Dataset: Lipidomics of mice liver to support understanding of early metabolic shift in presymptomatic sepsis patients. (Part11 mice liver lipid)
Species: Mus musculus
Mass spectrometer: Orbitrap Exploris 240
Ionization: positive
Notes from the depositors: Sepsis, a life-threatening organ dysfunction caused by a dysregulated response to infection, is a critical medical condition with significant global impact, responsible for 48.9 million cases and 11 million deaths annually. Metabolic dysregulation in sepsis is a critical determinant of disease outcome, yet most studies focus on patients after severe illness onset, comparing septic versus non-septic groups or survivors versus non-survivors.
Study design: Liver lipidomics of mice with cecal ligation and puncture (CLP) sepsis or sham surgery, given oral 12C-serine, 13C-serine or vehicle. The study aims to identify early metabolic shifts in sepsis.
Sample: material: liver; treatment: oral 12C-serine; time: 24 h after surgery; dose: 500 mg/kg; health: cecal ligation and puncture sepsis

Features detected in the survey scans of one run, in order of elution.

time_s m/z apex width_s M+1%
35 344.227 2.1e5 3 -
36 526.361 1.2e6 4 84
36 248.222 1.2e6 3 -
36 321.127 8.6e5 4 -
36 278.186 6.5e5 3 -
36 583.396 6.3e5 3 -
36 555.364 6.1e5 4 -
36 351.243 5.7e5 5 73
36 460.378 3.9e5 4 -
36 330.227 2.4e5 3 -
36 416.228 1.1e6 3 -
36 348.210 1.0e6 3 -
36 325.222 7.8e5 3 -
36 474.269 4.9e5 5 -
36 497.358 4.9e5 3 -
37 419.775 9.8e5 2 -
37 743.432 6.1e5 4 -
37 227.450 4.7e5 5 -
38 358.259 1.1e6 3 -
38 398.769 1.1e6 3 -
38 574.286 9.5e5 3 -
38 217.107 7.7e5 4 -
38 796.532 7.5e5 3 -
38 254.094 5.9e5 5 -
38 446.400 1.2e6 3 22
38 206.073 7.6e5 2 -
38 240.080 5.5e5 4 -
38 432.384 4.7e5 3 -
39 583.377 1.3e6 5 110
39 221.074 1.0e6 4 23
39 309.227 6.1e5 3 -
39 389.254 4.9e5 3 -
39 561.364 2.3e5 3 -
39 219.174 9.5e5 4 -
39 384.296 8.4e5 3 30
39 375.210 7.3e5 3 -
39 358.222 3.4e5 3 -
39 467.146 1.6e5 3 -
40 641.437 2.3e5 3 -
40 429.191 1.6e5 3 -
40 482.405 1.5e5 3 -
41 442.337 7.0e5 3 -
41 220.146 3.3e5 2 -
41 445.636 3.2e5 5 -
41 235.090 3.0e5 3 -
41 222.068 1.9e5 3 -
41 581.380 1.8e5 3 -
41 425.311 1.5e5 3 -
41 348.201 5.4e5 3 -
41 228.196 3.4e5 3 -
41 667.950 2.9e5 3 -
41 330.263 2.7e5 3 -
41 500.379 1.9e5 3 -
41 257.174 1.9e5 3 -
41 571.284 1.8e5 3 -
41 250.178 1.5e5 3 -
42 304.175 1.0e6 3 -
42 287.149 6.0e5 3 -
42 377.192 3.2e5 3 -
42 570.825 1.2e5 3 -
43 308.028 8.7e5 3 -
43 372.238 4.0e5 3 -
43 477.380 1.0e6 3 -
44 214.918 1.1e6 5 -
44 486.266 1.0e6 3 -
44 441.208 9.7e5 3 -
44 652.303 9.1e5 3 -
44 219.095 8.9e5 5 -
44 227.452 7.7e5 3 -
44 277.107 6.2e5 3 -
45 227.449 1.1e6 5 -
45 724.966 1.1e6 5 62
45 500.281 6.3e5 3 -
45 297.133 5.9e5 4 -
45 219.712 5.4e5 6 -
45 996.600 1.1e6 3 -
45 516.297 6.2e5 3 -
45 513.301 4.1e5 4 -
47 483.981 8.5e5 5 -
47 458.289 4.1e5 3 -
47 282.905 3.7e5 82 -
47 530.311 3.5e5 3 -
47 295.101 2.4e5 3 -
47 457.222 1.9e5 2 -
47 357.023 1.8e5 3 -
47 249.149 1.2e5 3 -
48 281.111 2.4e5 3 -
49 455.785 4.5e5 3 45
49 429.227 1.8e5 3 -
49 681.948 1.6e5 5 68
49 910.563 3.3e5 3 50
49 390.219 1.9e5 3 -
49 288.290 1.4e5 6 -
50 273.185 4.4e5 6 18
50 221.154 2.5e5 3 -
50 335.133 1.6e5 5 17
51 472.307 3.5e5 3 27
51 253.180 2.9e5 3 -
51 399.217 1.8e5 3 -
51 755.469 1.5e5 3 52
